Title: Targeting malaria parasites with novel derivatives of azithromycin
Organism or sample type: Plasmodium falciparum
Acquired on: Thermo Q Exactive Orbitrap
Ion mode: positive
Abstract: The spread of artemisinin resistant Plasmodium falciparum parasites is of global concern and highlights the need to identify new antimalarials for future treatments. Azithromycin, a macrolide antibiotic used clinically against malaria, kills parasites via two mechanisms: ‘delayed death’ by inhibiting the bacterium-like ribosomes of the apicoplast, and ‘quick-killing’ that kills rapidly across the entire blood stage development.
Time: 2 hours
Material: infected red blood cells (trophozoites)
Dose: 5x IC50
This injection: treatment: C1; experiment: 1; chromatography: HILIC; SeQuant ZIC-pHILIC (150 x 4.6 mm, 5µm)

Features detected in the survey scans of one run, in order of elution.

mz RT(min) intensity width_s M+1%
187.085 11.25 2.5e4 9 -
257.124 11.26 1.2e5 33 -
1021.758 11.26 8.8e4 7 -
592.830 11.26 5.6e4 5 -
146.980 11.26 5.3e4 11 -
352.754 11.26 4.9e4 35 -
342.265 11.26 4.2e4 27 -
155.054 11.28 7.2e4 11 -
453.277 11.28 6.6e4 39 -
227.152 11.28 6.3e4 10 -
506.874 11.28 5.4e4 10 -
462.850 11.28 4.2e4 5 -
511.761 11.29 5.9e4 12 -
696.818 11.29 4.9e4 9 -
236.181 11.29 4.5e4 8 -
141.113 11.29 4.2e4 4 -
277.731 11.29 3.9e4 7 -
213.123 11.31 8.2e4 76 -
187.144 11.31 5.8e4 10 -
191.102 11.31 5.1e4 9 -
340.315 11.31 5.0e4 10 -
185.042 11.31 4.2e4 8 -
133.072 11.31 3.8e4 8 -
999.776 11.33 1.3e5 103 -
187.078 11.33 1.2e5 6 -
212.060 11.33 8.0e4 5 -
187.131 11.33 6.9e4 10 -
614.809 11.33 5.5e4 8 -
832.311 11.33 4.7e4 10 57
221.113 11.33 4.7e4 10 -
212.122 11.33 4.3e4 10 -
439.182 11.33 4.0e4 10 -
462.350 11.34 6.5e4 18 -
405.198 11.34 4.6e4 15 -
512.262 11.34 4.3e4 8 -
231.185 11.34 4.1e4 9 -
187.125 11.36 1.2e5 25 -
206.101 11.36 3.9e4 24 -
695.850 11.36 3.8e4 5 -
760.790 11.36 3.7e4 10 -
280.162 11.36 3.2e4 25 -
916.295 11.36 3.2e4 10 -
831.811 11.37 1.7e5 139 16
1010.766 11.37 1.4e5 63 -
1105.737 11.37 7.3e4 32 -
531.325 11.37 5.4e4 15 -
717.831 11.37 5.4e4 18 -
1063.748 11.37 5.1e4 7 -
393.311 11.37 4.7e4 17 -
928.752 11.37 4.2e4 9 -
253.079 11.37 4.2e4 15 -
187.043 11.37 4.0e4 10 -
475.361 11.37 2.7e4 14 -
453.428 11.37 2.7e4 9 -
895.783 11.39 8.6e4 32 -
317.171 11.39 6.5e4 19 -
1125.747 11.39 6.4e4 9 -
398.197 11.39 5.9e4 11 -
213.178 11.39 5.6e4 6 -
927.284 11.39 5.4e4 11 -
435.855 11.39 4.0e4 8 -
209.090 11.41 5.8e4 13 -
183.065 11.41 4.9e4 4 -
363.244 11.41 4.1e4 6 -
205.087 11.41 2.8e4 9 -
116.107 11.41 2.5e4 14 -
1032.751 11.42 5.3e4 5 -
516.243 11.42 4.6e4 8 53
326.280 11.42 4.1e4 18 -
187.094 11.44 9.8e4 17 -
188.105 11.44 8.0e4 12 -
530.829 11.44 5.1e4 5 -
187.039 11.44 4.2e4 12 -
231.071 11.44 4.0e4 15 -
698.789 11.44 3.5e4 7 -
874.805 11.44 3.2e4 7 -
231.123 11.44 3.1e4 10 -
247.129 11.44 3.0e4 10 -
229.181 11.45 9.4e4 165 -
187.140 11.45 8.0e4 3 -
118.122 11.45 6.1e4 8 -
212.134 11.45 5.9e4 4 -
342.265 11.45 5.2e4 5 -
340.338 11.45 4.8e4 4 -
843.801 11.45 4.5e4 14 -
462.851 11.45 4.3e4 9 -
227.138 11.45 4.3e4 6 -
770.311 11.45 3.6e4 18 -
128.971 11.45 3.1e4 7 -
1242.705 11.47 5.3e4 7 -
581.838 11.47 4.6e4 9 -
258.116 11.49 6.8e4 8 -
506.874 11.49 6.0e4 9 -
187.085 11.49 5.4e4 7 -
1147.731 11.49 5.2e4 29 -
212.068 11.49 4.4e4 10 -
1053.260 11.49 3.7e4 12 -
168.953 11.49 2.5e4 6 -
331.755 11.50 1.0e5 16 -
822.793 11.50 9.8e4 69 -
158.154 11.50 9.1e4 146 -
515.225 11.50 6.5e4 10 -
969.775 11.50 4.7e4 11 -
212.129 11.52 4.8e4 4 -
759.320 11.52 4.8e4 7 -
423.314 11.52 3.5e4 30 -
187.074 11.53 5.4e4 4 -
780.802 11.53 5.3e4 9 -
356.143 11.53 4.4e4 10 -
738.623 11.53 3.9e4 22 -
549.867 11.53 2.8e4 32 -
1136.742 11.55 1.3e5 82 -
769.811 11.56 9.5e4 28 -
177.127 11.56 9.4e4 22 -
517.297 11.56 6.8e4 8 -
717.330 11.56 5.7e4 8 -
112.087 11.56 5.0e4 5 -
1200.715 11.56 4.9e4 13 -
843.301 11.58 5.8e4 12 -
452.359 11.58 5.6e4 13 -
801.813 11.58 4.6e4 5 -
664.348 11.58 4.1e4 18 -
100.112 11.60 8.7e4 55 -
334.161 11.60 6.6e4 15 -
173.042 11.60 5.3e4 16 -
187.143 11.60 4.6e4 10 -
675.338 11.60 4.4e4 21 -
151.032 11.60 4.2e4 18 -
173.128 11.60 3.8e4 26 -
1096.719 11.60 3.8e4 4 -
969.274 11.61 5.3e4 15 -
205.068 11.61 4.7e4 6 -
302.565 11.61 4.2e4 10 -
927.783 11.61 4.0e4 19 -
1273.698 11.61 3.8e4 9 -
1060.083 11.61 3.6e4 7 -
212.061 11.63 8.1e4 7 -
227.137 11.63 6.0e4 8 -
212.136 11.63 6.0e4 5 -
187.079 11.63 5.8e4 5 -
340.342 11.63 5.6e4 5 -
274.158 11.63 5.3e4 9 -
212.122 11.63 4.4e4 7 -
128.973 11.63 4.2e4 7 -
340.315 11.64 4.0e4 15 -
1074.736 11.66 6.1e4 25 -
453.409 11.66 5.9e4 136 -
178.123 11.68 1.4e5 65 -
885.795 11.68 8.4e4 9 -
1063.748 11.68 7.1e4 15 -
801.312 11.68 4.6e4 13 -
199.169 11.68 4.5e4 6 -
832.312 11.68 3.7e4 13 -
592.802 11.69 5.9e4 7 -
1102.729 11.69 3.8e4 5 -
172.116 11.69 3.3e4 4 -
682.517 11.71 4.0e4 15 -
1220.721 11.72 9.4e4 67 -
227.214 11.72 5.7e4 9 -
128.971 11.72 5.1e4 5 -
1262.711 11.72 4.2e4 30 -
340.203 11.72 4.0e4 33 -
88.076 11.72 4.0e4 5 -
270.144 11.72 3.2e4 23 -
1053.759 11.74 4.9e4 11 -
1095.252 11.74 3.3e4 10 -
948.107 11.76 3.9e4 35 -
288.203 11.77 2.0e5 24 10
957.785 11.77 1.2e5 11 12
453.292 11.77 4.5e4 14 -
236.180 11.77 4.0e4 6 -
717.332 11.77 3.9e4 6 -
212.014 11.77 3.5e4 22 -
435.855 11.77 3.1e4 8 -
926.785 11.79 1.5e5 113 -
979.766 11.79 8.3e4 18 -
658.774 11.80 9.1e4 127 -
1083.754 11.80 6.4e4 30 -
843.302 11.80 6.1e4 9 -
285.241 11.80 4.0e4 25 -
1041.767 11.82 9.1e4 18 -
440.686 11.82 8.5e4 9 -
811.802 11.83 7.8e4 98 -
885.294 11.83 5.2e4 13 -
581.837 11.83 4.2e4 5 -
539.847 11.83 3.9e4 16 -
1209.728 11.83 3.8e4 23 -
790.821 11.83 3.6e4 16 -
464.836 11.83 3.5e4 22 -
758.820 11.85 1.8e5 131 -
362.086 11.85 4.6e4 10 -
675.338 11.85 3.6e4 9 -
177.087 11.87 1.1e5 23 -
1242.702 11.87 3.3e4 9 -
812.302 11.87 3.2e4 11 -
167.053 11.87 2.9e4 8 -
580.366 11.87 2.6e4 17 -
213.077 11.87 2.6e4 4 -
128.972 11.87 2.6e4 8 -
440.184 11.88 1.8e5 14 -
458.704 11.88 1.5e5 11 34
498.231 11.88 1.0e5 17 -
300.204 11.88 7.3e4 8 -
212.122 11.88 6.2e4 7 -
195.065 11.88 5.2e4 5 -
257.151 11.88 4.8e4 6 -
340.315 11.88 3.9e4 17 -
698.540 11.88 3.0e4 6 -
212.175 11.88 3.0e4 24 -
293.136 11.90 6.3e4 14 -
696.820 11.90 6.3e4 12 -
352.755 11.90 4.6e4 5 -
1012.737 11.90 3.6e4 17 -
1200.715 11.90 3.2e4 11 -
139.073 11.91 5.5e4 15 -
422.891 11.91 5.2e4 11 -
633.849 11.91 4.3e4 6 -
145.142 11.91 3.8e4 5 -
447.714 11.93 1.8e5 12 -
579.865 11.93 1.3e5 110 -
429.193 11.93 6.3e4 11 68
205.068 11.93 4.5e4 10 -
843.802 11.93 4.1e4 18 -
894.420 11.95 1.2e5 11 38
199.069 11.95 5.4e4 17 -
131.118 11.95 3.4e4 20 -
178.107 11.95 2.8e4 16 -
145.097 11.95 2.7e4 22 -
915.793 11.96 1.1e5 28 -
1094.750 11.96 1.1e5 21 -
1021.756 11.96 8.5e4 9 -
1011.270 11.96 5.5e4 4 -
705.838 11.98 1.9e5 137 -
218.113 11.98 1.1e5 19 -
448.216 11.98 8.6e4 9 -
1004.092 11.98 4.7e4 6 -
1000.277 11.98 4.6e4 6 -
643.838 11.99 1.0e5 109 -
146.081 12.01 8.2e4 16 -
213.123 12.01 7.9e4 27 -
832.310 12.01 4.9e4 8 -
1231.712 12.01 2.8e4 12 -
161.096 12.03 6.6e4 45 -
592.833 12.03 3.1e4 7 -
497.856 12.03 3.1e4 8 -
202.043 12.03 2.6e4 13 -
707.810 12.03 2.5e4 9 -
528.855 12.04 3.6e4 11 -
664.349 12.04 3.2e4 6 -
195.088 12.04 2.5e4 29 -
927.284 12.06 5.5e4 15 -
140.068 12.06 5.2e4 8 -
175.042 12.06 4.2e4 13 -
539.848 12.06 3.3e4 8 -
843.302 12.08 6.4e4 11 -
241.155 12.08 4.5e4 11 -
212.129 12.09 9.5e4 12 -
223.634 12.09 6.5e4 15 -
340.327 12.09 6.1e4 10 -
720.318 12.09 4.1e4 9 -
832.811 12.09 3.6e4 6 -
453.292 12.11 4.8e4 12 -
958.286 12.11 3.2e4 14 -
927.782 12.11 2.8e4 11 -
194.085 12.12 9.0e4 113 -
885.293 12.12 4.8e4 10 -
227.213 12.12 4.4e4 14 -
213.077 12.12 4.3e4 13 -
227.132 12.12 4.2e4 11 -
717.331 12.12 4.1e4 10 -
453.449 12.12 4.0e4 11 -
156.077 12.12 3.8e4 7 -
172.133 12.12 3.7e4 36 -
236.149 12.14 9.8e4 81 -
213.133 12.14 3.5e4 12 -
843.802 12.16 4.1e4 9 -
599.400 12.16 3.8e4 7 -
248.124 12.17 1.3e5 23 -
278.123 12.17 1.2e5 21 -
212.055 12.17 8.5e4 7 -
212.068 12.17 6.8e4 26 -
215.103 12.17 5.8e4 6 -
340.179 12.17 5.7e4 11 -
88.076 12.17 5.7e4 14 -
260.197 12.17 5.6e4 16 -
183.065 12.17 4.7e4 6 -
759.320 12.17 4.3e4 12 -
342.265 12.17 4.2e4 6 -
212.179 12.17 3.5e4 12 -
698.790 12.17 3.1e4 16 -
284.135 12.19 6.3e4 20 -
1083.757 12.19 5.5e4 21 -
374.238 12.19 4.3e4 12 -
832.312 12.19 4.3e4 6 -
1262.710 12.19 4.3e4 30 -
996.769 12.19 3.9e4 11 -
760.790 12.19 3.1e4 11 -
217.180 12.19 2.7e4 6 -
1011.264 12.19 2.7e4 4 -
312.217 12.19 2.5e4 9 -
100.112 12.20 8.0e4 15 -
340.225 12.20 7.3e4 20 -
110.071 12.20 7.3e4 20 -
227.152 12.20 5.7e4 47 -
235.118 12.20 4.0e4 4 -
148.097 12.20 3.9e4 14 -
371.167 12.20 3.8e4 18 -
402.145 12.20 3.7e4 10 -
151.096 12.20 3.5e4 5 -
212.016 12.20 3.2e4 14 -
453.277 12.22 6.5e4 95 -
612.837 12.22 5.9e4 10 -
780.801 12.22 5.4e4 7 -
1095.250 12.22 3.3e4 4 -
113.335 12.22 3.2e4 99 -
392.287 12.22 3.0e4 15 -
189.123 12.25 1.2e5 14 -
247.129 12.25 1.0e5 18 -
738.623 12.25 4.9e4 13 -
1116.737 12.27 4.4e4 11 -
344.134 12.27 4.1e4 13 -
352.753 12.27 4.0e4 6 -
165.055 12.27 3.2e4 11 -
1231.712 12.27 3.1e4 7 -
207.098 12.28 7.9e4 18 -
306.081 12.28 6.4e4 12 -
760.583 12.28 3.8e4 5 -
453.893 12.28 2.9e4 10 -
297.119 12.30 8.5e4 11 -
559.856 12.30 6.4e4 6 -
748.330 12.30 4.7e4 18 -
272.233 12.30 4.1e4 16 -
284.099 12.30 3.7e4 12 -
782.774 12.30 3.4e4 8 -
212.061 12.32 6.4e4 16 -
340.190 12.32 6.0e4 13 -
340.339 12.32 4.4e4 12 -
227.138 12.32 4.3e4 26 -
280.162 12.32 3.9e4 8 -
636.793 12.32 3.6e4 14 -
453.238 12.32 3.2e4 15 -
227.219 12.32 3.1e4 19 -
413.859 12.33 1.4e5 52 -
357.283 12.33 4.9e4 16 -
340.204 12.33 3.8e4 14 -
676.809 12.35 6.3e4 28 -
462.850 12.35 4.3e4 8 -
116.074 12.37 6.3e4 15 -
622.355 12.37 4.5e4 13 -
832.310 12.37 4.1e4 24 95
106.086 12.37 2.8e4 28 -
245.186 12.38 1.3e5 77 -
250.118 12.38 5.3e4 7 -
759.820 12.38 5.2e4 17 -
790.321 12.38 4.8e4 17 -
327.008 12.38 4.8e4 9 -
435.856 12.38 4.4e4 5 -
614.808 12.38 4.1e4 10 -
1200.716 12.38 3.9e4 9 -
844.775 12.38 3.6e4 10 -
958.784 12.38 3.2e4 7 -
590.856 12.40 1.1e5 51 -
400.244 12.40 7.1e4 86 -
1000.275 12.40 5.0e4 7 -
340.315 12.40 4.8e4 13 -
623.830 12.40 4.7e4 13 -
1179.234 12.40 4.3e4 8 -
685.829 12.41 1.1e5 32 -
100.112 12.41 8.4e4 28 -
1178.730 12.41 8.3e4 7 -
1147.731 12.41 5.7e4 15 -
885.795 12.41 4.8e4 11 -
1242.706 12.41 4.1e4 7 -
348.773 12.41 4.0e4 7 -
499.827 12.41 3.2e4 17 -
706.840 12.41 3.1e4 19 -
854.295 12.41 2.9e4 8 -
1032.751 12.43 5.1e4 20 -
187.144 12.43 3.5e4 4 -
147.076 12.45 7.7e4 15 -
466.843 12.45 7.0e4 4 -
1105.737 12.45 6.7e4 15 -
506.224 12.45 5.6e4 10 -
162.076 12.45 4.4e4 6 -
1209.730 12.45 3.9e4 8 -
118.050 12.45 3.7e4 9 -
169.058 12.45 2.9e4 11 -
213.178 12.45 2.9e4 10 -
940.779 12.45 2.5e4 19 -
332.075 12.46 5.9e4 11 -
958.284 12.46 3.4e4 11 -
592.801 12.48 5.5e4 38 -
633.849 12.48 4.0e4 15 -
969.777 12.48 4.0e4 12 -
707.811 12.49 5.5e4 9 -
686.328 12.49 4.6e4 10 -
1053.256 12.49 4.4e4 22 -
539.848 12.49 4.1e4 6 -
874.305 12.49 4.1e4 11 -
698.790 12.49 3.5e4 20 -
